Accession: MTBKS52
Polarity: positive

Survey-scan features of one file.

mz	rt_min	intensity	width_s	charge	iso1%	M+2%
437.946	1.51	2.7e2	3	-	-	-
408.999	1.51	1.0e2	5	-	-	-
129.020	1.52	2.6e2	4	-	-	-
438.956	1.52	2.6e2	5	1	22	31
139.004	1.52	2.3e2	5	1	8	-
337.073	1.53	3.2e2	4	2	37	-
673.129	1.54	1.2e2	3	-	-	-
123.046	1.79	3.2e2	12	-	-	-
644.132	1.81	1.2e2	3	-	-	-
322.071	1.82	4.7e2	4	2	36	-
130.052	1.82	9.2e1	4	-	-	-
644.125	1.82	9.2e1	5	-	-	-
332.121	1.83	2.4e2	3	1	22	-
330.046	1.83	2.0e2	4	1	16	-
182.075	1.88	6.7e2	5	-	-	-
613.112	1.88	3.8e2	5	-	-	-
136.077	1.88	2.7e2	5	1	11	-
307.571	1.88	1.0e2	3	-	-	-
165.052	1.89	5.2e2	5	1	12	-
613.120	1.89	3.8e2	2	1	25	17
307.065	1.89	3.7e2	4	-	-	-
101.027	1.89	1.7e2	5	-	-	-
183.082	1.89	1.4e2	4	-	-	-
407.977	1.89	1.1e2	3	-	-	-
484.088	1.89	1.1e2	4	1	21	-
147.045	1.89	1.0e2	4	-	-	-
289.959	1.89	9.0e1	5	-	-	-
348.053	1.95	4.3e2	3	1	17	-
269.099	1.98	5.4e2	4	-	-	-
136.062	1.98	4.4e2	3	-	-	-
152.057	2.05	2.2e2	4	-	-	-
284.087	2.05	1.4e2	3	-	-	-
133.107	2.05	1.0e2	3	-	-	-
346.099	2.11	1.6e2	3	-	-	-
229.150	2.16	1.4e2	3	-	-	-
568.102	2.20	1.4e2	4	-	-	-
538.091	2.30	1.5e2	3	-	-	-
217.150	2.39	1.0e2	2	-	-	-
247.123	2.46	1.1e2	3	-	-	-
349.978	2.51	1.5e2	2	1	26	-
167.089	2.55	2.7e2	3	1	11	-
121.088	2.55	1.8e2	3	-	-	-
131.051	2.55	1.0e2	3	-	-	-
384.099	2.64	1.8e2	3	-	-	-
281.140	2.67	1.6e2	3	-	-	-
220.112	2.71	4.7e2	3	-	-	-
219.129	2.73	2.5e2	3	-	-	-
203.135	2.85	1.8e2	2	-	-	-
233.145	2.85	1.3e2	3	-	-	-
219.044	2.85	9.2e1	5	1	12	-
474.143	2.92	7.5e2	3	1	24	5
319.124	2.93	9.9e1	2	-	-	-
298.086	3.04	3.1e2	3	1	18	-
501.091	3.05	3.7e2	3	1	25	-
235.139	3.09	1.9e2	3	1	21	-
229.149	3.10	1.2e2	8	-	-	-
448.166	3.14	9.1e2	3	1	28	-
205.092	3.20	4.4e2	3	-	-	-
593.158	3.21	1.3e2	2	1	33	-
307.157	3.22	1.7e2	4	-	-	-
561.206	3.26	3.0e2	3	-	-	-
562.217	3.27	9.1e1	4	-	-	-
359.213	3.31	1.1e2	3	-	-	-
231.164	3.35	3.3e2	3	-	-	-
787.164	3.46	9.9e1	3	-	-	-
611.118	3.51	2.0e2	3	1	31	-
438.167	3.57	1.9e2	4	-	-	-
582.115	3.60	3.2e3	3	1	32	8
1161.194	3.60	4.9e2	2	1	63	24
563.104	3.60	2.0e2	3	-	-	-
580.101	3.60	1.9e2	4	-	-	-
1741.287	3.60	1.4e2	2	-	-	-
1742.265	3.60	1.1e2	2	-	-	-
1214.111	3.60	1.1e2	3	1	87	-
579.096	3.61	1.5e2	3	-	-	-
613.101	3.61	1.4e2	4	1	27	-
438.165	3.64	1.5e2	3	-	-	-
177.055	3.65	9.7e1	5	-	-	-
449.087	3.67	1.4e2	3	-	-	-
467.094	3.67	1.3e2	2	-	-	-
401.141	3.70	1.2e2	3	-	-	-
408.162	3.77	1.3e2	3	-	-	-
595.124	3.78	2.9e2	3	1	34	-
1214.100	3.80	9.6e1	3	-	-	-
582.114	3.81	3.3e3	7	1	30	-
580.104	3.81	2.1e2	7	-	-	-
613.105	3.81	1.6e2	7	-	-	-
1741.279	3.81	1.1e2	3	-	-	-
583.831	3.81	9.1e1	6	-	-	-
727.147	3.83	1.5e2	4	-	-	-
408.160	3.85	1.5e2	3	-	-	-
634.022	3.85	9.5e1	4	1	65	-
583.115	3.86	1.1e3	7	1	23	-
1161.194	3.86	4.7e2	3	1	61	22
563.103	3.86	2.9e2	6	-	-	-
1742.280	3.86	1.5e2	2	1	51	-
245.179	3.86	2.4e2	3	-	-	-
579.099	3.86	1.4e2	7	-	-	-
1145.195	3.87	2.5e2	3	-	-	-
566.119	3.88	3.0e3	3	1	30	-
547.105	3.88	2.9e2	3	-	-	-
1129.211	3.88	1.4e2	2	-	-	-
612.122	3.92	5.0e3	3	1	38	9
449.081	3.92	4.3e2	3	-	-	-
1221.209	3.92	3.7e2	2	-	-	-
665.028	3.92	1.7e2	4	-	-	-
643.108	3.92	1.7e2	4	-	-	-
1274.113	3.92	1.4e2	3	-	-	-
450.090	3.92	9.9e1	3	-	-	-
610.110	3.93	3.1e2	4	-	-	-
609.103	3.93	2.0e2	4	-	-	-
664.026	3.93	1.8e2	4	-	-	-
757.156	3.97	1.6e2	3	1	25	-
422.136	3.98	9.8e1	4	-	-	-
595.124	3.99	7.2e2	3	1	31	-
337.045	4.01	1.2e2	3	1	16	-
652.762	4.03	2.1e2	2	2	75	-
566.118	4.06	2.7e3	3	1	30	-
245.179	4.06	2.7e2	3	-	-	-
547.110	4.06	2.3e2	2	1	30	-
727.158	4.08	2.5e2	4	1	42	-
340.054	4.08	1.2e3	3	-	-	-
729.994	4.08	2.7e2	3	1	63	-
1068.015	4.08	1.9e2	2	-	-	-
677.090	4.08	1.5e2	3	-	-	-
1406.052	4.08	1.3e2	3	1	92	-
433.990	4.08	9.8e1	5	-	-	-
612.122	4.09	1.0e2	4	-	-	-
431.074	4.11	9.8e1	3	1	26	-
449.070	4.12	2.9e3	2	-	-	-
450.083	4.12	9.9e2	4	1	28	-
565.087	4.16	6.6e3	2	-	-	-
566.119	4.16	4.1e3	4	1	32	7
547.107	4.16	4.8e2	3	1	33	-
1129.205	4.16	2.2e2	3	1	58	27
1693.292	4.16	1.6e2	3	1	95	46
1183.123	4.16	1.2e2	4	1	46	37
1182.116	4.16	9.8e1	3	-	-	-
236.169	4.25	6.2e2	2	-	-	-
596.129	4.29	5.1e3	3	1	38	9
433.089	4.29	5.8e2	3	1	25	-
648.032	4.29	2.0e2	4	-	-	-
596.861	4.29	1.8e2	3	-	-	-
1242.136	4.29	1.7e2	3	1	116	49
649.038	4.29	1.7e2	4	1	33	-
598.355	4.29	1.5e2	3	-	-	-
617.112	4.30	9.9e1	5	1	41	-
480.191	4.34	1.1e3	3	1	29	7
757.135	4.39	7.3e3	3	1	39	12
565.114	4.39	3.5e2	3	1	32	-
787.142	4.41	7.8e3	4	1	36	12
626.136	4.42	5.2e3	3	1	35	9
482.209	4.42	8.1e2	3	1	27	6
463.096	4.42	2.9e2	3	1	27	-
678.038	4.42	1.4e2	3	-	-	-
628.647	4.42	1.2e2	5	-	-	-
647.115	4.42	9.8e1	4	-	-	-
1302.139	4.42	9.6e1	3	1	95	47
678.045	4.43	1.4e2	5	-	-	-
679.044	4.43	1.3e2	4	-	-	-
480.193	4.46	8.4e2	3	1	31	-
482.209	4.50	5.3e2	3	-	-	-
483.206	4.50	1.2e2	4	-	-	-
801.156	4.51	1.1e2	3	1	50	-
683.094	4.52	1.7e3	3	1	33	10
653.088	4.52	2.0e2	3	1	33	-
715.090	4.52	9.4e1	5	-	-	-
279.162	4.55	1.5e2	3	-	-	-
433.087	4.56	7.6e2	3	1	26	7
757.140	4.57	1.5e2	3	-	-	-
347.153	4.62	1.4e2	3	-	-	-
581.112	4.62	9.0e1	3	1	29	-
339.054	4.63	6.0e2	3	-	-	-
503.157	4.65	1.1e3	3	1	29	-
311.114	4.65	2.9e2	3	-	-	-
341.121	4.65	2.7e2	3	-	-	-
323.114	4.65	2.3e2	3	-	-	-
538.197	4.65	2.0e2	2	-	-	-
669.120	4.65	1.9e2	3	-	-	-
520.159	4.65	1.2e2	4	1	43	-
757.143	4.66	5.1e2	3	1	42	-
593.108	4.66	3.0e2	4	1	30	-
609.141	4.67	9.7e1	4	-	-	-
787.146	4.68	2.7e2	4	1	38	-
147.044	4.68	2.9e2	3	1	14	-
331.143	4.69	1.7e2	3	-	-	-
463.096	4.71	8.1e2	3	1	26	-
449.081	4.74	5.2e2	3	1	25	-
339.058	4.74	2.9e2	3	-	-	-
655.142	4.74	1.3e2	3	1	45	-
479.091	4.76	1.9e2	3	1	19	-
321.050	4.76	1.5e2	3	-	-	-
801.170	4.77	9.5e1	3	-	-	-
577.117	4.80	1.1e2	19	-	-	-
147.046	4.84	1.5e2	3	-	-	-
802.164	4.85	5.1e3	3	1	34	9
803.584	4.85	9.5e1	4	-	-	-
177.053	4.85	9.5e1	6	-	-	-
741.146	4.86	4.8e3	3	1	38	11
493.101	4.86	1.0e3	3	1	21	-
331.064	4.87	8.9e2	3	1	26	-
772.153	4.88	6.2e3	4	1	32	9
825.066	4.89	1.3e2	3	-	-	-
655.139	4.91	6.9e2	3	1	33	-
347.059	4.91	2.1e2	3	-	-	-
509.100	4.91	1.1e2	3	-	-	-
207.063	4.94	1.5e2	3	-	-	-
515.122	4.95	4.9e2	3	-	-	-
567.135	4.96	1.2e2	3	-	-	-
671.140	4.99	1.5e2	5	1	35	-
639.144	5.03	2.5e3	3	1	31	10
655.136	5.05	1.3e2	3	-	-	-
609.141	5.06	2.1e2	2	-	-	-
347.061	5.09	1.1e2	3	-	-	-
509.097	5.09	1.0e2	3	-	-	-
577.114	5.10	1.2e3	4	1	31	-
447.159	5.11	1.5e2	3	-	-	-
625.131	5.12	7.8e2	3	1	30	10
317.021	5.12	9.9e1	5	-	-	-
741.146	5.12	7.5e2	3	1	40	11
787.153	5.14	1.0e2	4	-	-	-
801.162	5.15	3.4e2	2	1	36	-
158.962	5.15	9.3e1	30	-	-	-
771.153	5.17	7.8e2	4	1	46	15
639.149	5.17	1.4e2	4	-	-	-
353.068	5.23	8.1e2	3	-	-	-
859.123	5.26	9.3e2	3	1	43	-
985.177	5.29	2.5e3	3	1	51	16
494.094	5.29	2.4e3	2	-	-	-
495.110	5.29	7.4e2	4	-	-	-
492.097	5.29	1.5e2	4	-	-	-
1038.083	5.29	1.2e2	4	-	-	-
829.119	5.29	1.0e2	4	-	-	-
331.064	5.30	1.3e2	5	-	-	-
463.095	5.33	5.8e2	3	1	24	-
214.175	5.33	2.2e2	3	1	15	-
191.140	5.35	9.4e1	2	-	-	-
835.203	5.39	9.2e1	3	-	-	-
659.152	5.46	1.5e2	3	-	-	-
744.159	5.50	1.5e2	3	-	-	-
831.162	5.50	7.1e2	4	-	-	-
833.170	5.50	1.1e2	4	-	-	-
493.101	5.51	1.1e3	4	1	28	-
745.141	5.52	1.8e2	3	-	-	-
331.068	5.52	1.2e2	3	-	-	-
719.163	5.53	1.6e3	3	1	37	13
689.156	5.53	1.6e3	3	1	36	-
515.121	5.53	5.3e2	3	1	31	-
759.157	5.53	1.6e2	4	1	39	-
754.200	5.54	2.7e2	3	1	36	-
671.151	5.54	9.8e1	4	1	41	-
801.159	5.56	1.2e2	3	1	44	-
557.131	5.56	9.1e1	3	1	42	-
801.170	5.57	1.2e2	6	1	47	-
659.148	5.63	2.7e2	2	-	-	-
719.162	5.64	2.7e2	3	1	38	12
801.158	5.67	7.1e2	3	1	48	18
567.131	5.70	1.5e2	4	-	-	-
689.155	5.72	1.9e3	3	1	35	10
773.202	5.72	1.0e2	3	-	-	-
771.156	5.75	1.5e2	5	1	55	-
411.014	5.77	8.6e2	4	1	20	11
213.146	5.77	9.5e1	3	-	-	-
331.068	5.78	1.6e2	4	-	-	-
331.063	5.78	1.3e2	4	-	-	-
579.093	5.81	2.9e2	3	1	34	-
557.127	5.83	6.4e2	3	1	32	-
699.140	6.05	2.5e2	3	1	35	-
775.145	6.06	1.4e2	3	1	48	-
659.149	6.07	1.0e2	4	-	-	-
689.159	6.14	3.1e2	5	1	34	-
689.161	6.28	2.0e2	3	1	34	-
430.105	6.32	1.7e2	3	-	-	-
399.178	6.32	1.5e2	2	1	21	-
179.142	6.32	1.2e2	3	1	13	-
481.288	6.33	1.4e2	2	-	-	-
669.131	6.35	1.4e2	3	-	-	-
761.170	6.40	3.4e3	3	1	39	12
557.125	6.40	1.4e3	3	1	34	-
796.201	6.40	8.4e2	3	1	40	11
801.160	6.40	4.5e2	3	1	45	-
873.107	6.40	2.0e2	4	1	47	-
1579.304	6.40	1.3e2	2	1	93	46
778.169	6.40	1.1e2	4	1	44	-
1574.366	6.40	1.1e2	2	1	56	-
547.255	6.40	1.0e2	3	-	-	-
556.121	6.40	1.0e2	3	-	-	-
803.140	6.40	9.5e1	3	-	-	-
810.211	6.41	1.1e2	3	-	-	-
824.226	6.41	1.0e2	4	-	-	-
729.149	6.47	1.6e2	3	-	-	-
419.076	6.47	1.1e2	3	-	-	-
549.269	6.63	1.0e2	4	-	-	-
158.962	6.86	1.2e2	99	-	-	-
599.267	6.98	1.8e2	3	-	-	-
557.134	7.00	1.0e2	3	1	18	-
497.111	7.02	1.6e2	3	-	-	-
158.961	7.06	1.2e2	11	-	-	-
714.011	7.07	9.2e1	4	1	46	-
331.062	7.09	1.1e3	4	1	28	-
527.120	7.10	9.9e2	3	1	32	7
158.963	7.10	1.1e2	4	-	-	-
383.130	7.15	1.4e2	4	1	23	-
385.136	7.15	9.4e1	4	-	-	-
710.316	7.16	1.5e3	3	-	-	-
275.182	7.16	1.3e3	2	-	-	-
711.319	7.16	1.2e3	3	1	36	43
293.195	7.16	1.0e3	3	-	-	-
276.194	7.16	4.3e2	3	-	-	-
195.132	7.16	4.1e2	4	1	20	-
681.368	7.16	3.6e2	3	1	33	-
679.389	7.16	3.0e2	2	-	-	-
352.203	7.16	2.8e2	3	-	-	-
294.204	7.16	2.7e2	3	-	-	-
505.320	7.16	2.3e2	3	1	41	-
149.134	7.16	1.8e2	3	1	14	-
487.314	7.16	1.4e2	2	1	30	-
257.182	7.16	1.3e2	4	-	-	-
603.383	7.16	1.3e2	3	1	56	-
708.322	7.16	1.2e2	3	1	54	-
213.145	7.16	1.2e2	3	-	-	-
235.165	7.16	1.0e2	3	-	-	-
177.125	7.16	1.0e2	3	-	-	-
364.117	7.17	2.1e2	4	-	-	-
715.319	7.17	2.0e2	4	-	-	-
266.054	7.17	9.8e1	4	-	-	-
557.129	7.19	9.7e1	3	1	30	-
497.113	7.20	1.4e2	4	-	-	-
158.961	7.26	1.2e2	6	-	-	-
527.119	7.30	7.4e2	3	1	31	7
158.963	7.44	1.2e2	24	-	-	-
147.120	7.52	1.0e2	3	-	-	-
165.127	7.53	1.4e2	4	-	-	-
683.418	7.59	3.1e2	3	1	44	-
385.150	7.59	1.6e2	4	-	-	-
607.413	7.59	1.3e2	3	1	48	-
348.258	7.59	1.2e2	3	1	29	-
387.149	7.59	1.1e2	5	-	-	-
369.184	7.59	9.5e1	3	-	-	-
714.345	7.59	1.9e3	3	1	74	25
353.207	7.59	1.2e3	2	-	-	-
277.204	7.59	7.9e2	4	-	-	-
717.355	7.59	6.9e2	3	1	41	45
195.132	7.59	6.9e2	3	1	19	-
685.399	7.59	3.9e2	3	1	44	-
507.335	7.59	3.7e2	3	1	43	-
354.219	7.59	3.3e2	3	-	-	-
296.217	7.59	3.2e2	3	1	14	-
149.132	7.59	2.6e2	3	-	-	-
213.145	7.59	2.6e2	3	-	-	-
278.211	7.59	1.9e2	3	-	-	-
489.327	7.59	1.9e2	3	-	-	-
177.126	7.59	1.4e2	3	1	14	-
307.078	7.59	1.3e2	4	1	30	-
625.425	7.59	1.3e2	3	-	-	-
159.117	7.59	1.2e2	3	-	-	-
712.352	7.59	1.1e2	3	-	-	-
366.129	7.59	1.0e2	5	1	28	-
266.055	7.61	1.1e2	5	-	-	-
453.254	7.69	2.4e2	3	1	28	-
482.200	7.70	9.5e2	3	-	-	-
161.128	7.70	6.3e2	4	-	-	-
483.207	7.70	5.3e2	3	1	29	-
197.149	7.70	3.4e2	3	-	-	-
485.213	7.70	2.8e2	3	1	31	38
180.143	7.70	1.8e2	3	-	-	-
269.074	7.70	1.8e2	3	-	-	-
238.059	7.70	1.5e2	4	-	-	-
162.138	7.70	1.4e2	3	-	-	-
133.105	7.70	9.4e1	3	-	-	-
137.136	7.70	9.0e1	5	-	-	-
269.076	7.70	1.7e2	4	-	-	-
279.083	7.70	1.4e2	4	-	-	-
238.063	7.71	1.4e2	5	-	-	-
257.220	7.92	1.5e2	3	1	19	-
602.314	7.92	1.2e2	3	-	-	-
607.270	7.94	2.3e2	4	1	36	-
567.277	7.95	5.4e2	3	1	37	-
550.270	7.95	3.6e2	4	1	29	-
301.243	7.95	2.6e2	4	1	24	2
531.263	7.95	2.0e2	4	1	42	-
283.233	7.95	1.1e2	5	-	-	-
549.267	7.96	1.1e3	4	1	33	10
638.196	7.96	2.5e2	3	1	61	23
513.252	7.96	9.9e1	3	-	-	-
547.258	7.97	1.2e2	3	-	-	-
299.226	7.97	1.2e2	3	-	-	-
485.255	7.97	1.0e2	3	-	-	-
158.962	8.28	1.3e2	106	-	-	-
387.151	9.11	2.0e3	4	-	-	-
388.162	9.11	7.0e2	4	1	22	-
404.184	9.11	4.3e2	4	1	28	6
432.213	9.11	3.1e2	7	1	30	-
795.272	9.11	2.5e2	4	1	43	20
466.198	9.11	2.4e2	3	-	-	-
418.198	9.11	2.0e2	8	1	35	-
121.067	9.11	1.7e2	5	1	10	-
489.202	9.11	1.1e2	3	-	-	-
826.195	9.11	1.0e2	3	1	81	-
409.139	9.12	4.6e2	4	-	-	-
